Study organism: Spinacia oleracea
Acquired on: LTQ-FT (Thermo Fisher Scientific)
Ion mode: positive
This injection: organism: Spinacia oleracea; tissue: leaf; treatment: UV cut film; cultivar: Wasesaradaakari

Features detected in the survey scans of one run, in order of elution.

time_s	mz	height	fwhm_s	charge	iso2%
2695	552.871	1.2e4	10	-	-
2695	683.423	1.1e4	12	-	-
2696	309.998	2.2e4	38	-	-
2696	691.097	1.6e4	10	-	-
2696	614.311	1.5e4	8	-	-
2696	552.882	1.3e4	10	-	-
2696	706.596	8.6e3	12	-	-
2700	308.001	2.2e4	10	-	-
2700	552.847	1.2e4	12	-	-
2702	552.859	1.6e4	21	-	-
2702	789.791	1.5e4	23	-	-
2702	812.421	1.0e4	19	-	-
2704	425.279	1.1e4	15	-	-
2708	552.840	1.3e4	13	-	-
2708	460.703	9.6e3	9	-	-
2708	546.320	8.6e3	11	-	-
2710	707.543	8.6e3	48	-	-
2710	382.030	8.1e3	19	-	-
2712	691.084	1.2e4	9	-	-
2712	552.872	1.1e4	13	-	-
2712	800.618	8.8e3	59	-	-
2714	541.616	9.9e3	42	-	-
2717	614.278	1.5e4	15	-	-
2719	775.606	8.7e3	214	-	-
2721	308.001	2.3e4	34	-	-
2723	614.292	1.7e4	13	-	-
2723	691.075	1.6e4	15	-	-
2723	789.796	1.3e4	21	-	-
2723	921.423	9.6e3	17	-	-
2725	394.908	1.1e4	19	-	-
2727	236.184	2.3e4	30	-	-
2729	789.776	1.3e4	21	-	-
2729	921.401	8.4e3	8	-	-
2731	552.842	1.0e4	20	-	-
2731	311.995	8.9e3	28	-	-
2731	394.889	8.4e3	7	-	-
2731	502.584	8.0e3	18	-	-
2733	541.282	2.9e4	124	-	-
2734	236.184	2.2e4	9	-	-
2734	381.036	9.8e3	18	-	-
